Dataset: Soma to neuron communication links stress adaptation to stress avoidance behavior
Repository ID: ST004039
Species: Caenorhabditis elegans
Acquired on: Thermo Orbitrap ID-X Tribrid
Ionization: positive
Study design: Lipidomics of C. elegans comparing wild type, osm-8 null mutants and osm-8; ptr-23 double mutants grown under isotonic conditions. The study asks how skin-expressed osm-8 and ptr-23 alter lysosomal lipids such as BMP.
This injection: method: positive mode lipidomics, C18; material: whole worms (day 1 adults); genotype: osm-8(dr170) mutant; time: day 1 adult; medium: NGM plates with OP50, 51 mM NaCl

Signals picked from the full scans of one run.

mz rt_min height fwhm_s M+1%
762.6007 17.69 2.0e5 12 59
798.7179 17.69 1.8e5 6 -
780.5877 17.69 1.4e5 6 -
826.6321 17.71 2.8e5 8 45
666.6508 17.76 6.6e5 6 42
846.7139 17.76 4.8e5 8 -
695.7022 17.76 4.5e5 8 67
653.6554 17.76 3.8e5 6 -
803.6998 17.76 2.5e5 8 66
1053.7671 17.76 1.9e5 5 -
709.7181 17.76 1.8e5 6 -
683.6658 17.79 3.3e5 8 -
696.6620 17.79 1.8e5 6 -
657.5427 17.81 3.8e5 8 46
680.6185 17.81 1.8e5 8 -
692.6160 17.86 6.8e5 6 48
815.6997 17.86 3.7e5 9 48
654.5668 17.86 1.5e5 6 -
640.6239 17.89 6.8e5 6 -
611.5720 17.89 6.5e5 6 34
575.5008 17.89 4.5e5 6 -
850.6738 17.89 3.7e5 8 52
810.5981 17.89 2.2e5 8 41
877.7363 17.89 2.0e5 18 70
680.5823 17.91 3.3e5 8 48
708.6137 17.91 1.8e5 8 47
782.6027 17.91 1.2e5 8 -
844.6786 17.94 1.6e5 9 56
867.6918 17.97 1.2e5 8 -
814.6317 17.97 1.0e5 14 -
860.7180 17.99 6.4e5 8 62
593.5978 17.99 3.2e5 6 44
638.6559 17.99 1.5e5 6 -
680.7025 17.99 1.3e5 6 -
674.6054 18.09 8.2e5 6 52
706.5976 18.09 3.6e5 6 -
761.6247 18.09 2.0e5 8 -
734.6291 18.09 1.9e5 6 -
792.6052 18.09 1.0e5 15 -
568.5661 18.12 3.3e5 9 50
749.5474 18.14 6.3e5 6 -
640.5873 18.14 5.4e5 9 43
645.5425 18.14 2.2e5 6 -
798.7178 18.17 6.0e5 6 -
684.6497 18.17 5.1e5 6 -
824.6135 18.17 2.0e5 6 -
775.6416 18.17 2.0e5 6 -
632.5949 18.17 1.5e5 6 -
842.7075 18.19 5.9e5 6 50
668.5821 18.19 4.0e5 8 60
614.5718 18.22 1.5e5 8 -
753.4277 18.22 1.4e5 6 -
619.5267 18.22 1.3e5 8 -
360.2744 18.22 1.3e5 201 -
516.3529 18.22 1.1e5 12 -
492.4046 18.24 8.5e5 11 -
448.2904 18.24 5.8e5 309 27
432.2953 18.24 4.8e5 18 29
462.3060 18.24 4.8e5 14 22
406.2798 18.24 4.1e5 15 -
388.2693 18.24 3.9e5 91 26
446.3110 18.24 3.9e5 12 35
392.2643 18.24 3.8e5 291 18
506.3323 18.24 3.8e5 11 26
402.2849 18.24 3.6e5 11 27
418.2797 18.24 3.4e5 15 20
434.2747 18.24 3.1e5 234 -
490.3373 18.24 3.1e5 12 33
450.3059 18.24 2.9e5 18 -
374.2537 18.24 2.9e5 213 21
444.2955 18.24 2.7e5 11 -
460.2904 18.24 2.5e5 216 -
460.3267 18.24 2.4e5 11 -
476.3216 18.24 2.4e5 9 -
520.3476 18.24 2.3e5 12 -
434.3111 18.24 2.3e5 12 -
721.5068 18.24 2.3e5 6 -
348.2016 18.24 2.2e5 289 -
765.5769 18.24 2.2e5 12 -
430.3160 18.24 2.2e5 20 -
356.2430 18.24 2.0e5 8 -
420.2954 18.24 1.9e5 11 -
518.3320 18.24 1.8e5 23 -
492.3163 18.24 1.7e5 50 -
372.2744 18.24 1.7e5 140 -
374.2899 18.24 1.6e5 26 -
472.3266 18.24 1.5e5 18 -
548.3427 18.24 1.4e5 11 -
492.3531 18.24 1.2e5 11 -
508.3114 18.24 1.2e5 17 -
414.3212 18.24 1.2e5 27 -
546.3636 18.24 1.2e5 18 -
426.2697 18.24 1.2e5 180 -
405.2676 18.24 1.1e5 201 -
418.3160 18.24 1.0e5 14 -
392.3004 18.24 9.9e4 11 -
497.4237 18.24 9.9e4 37 -
530.3322 18.24 9.7e4 14 -
344.2794 18.24 9.7e4 9 -
428.2640 18.24 9.4e4 94 -
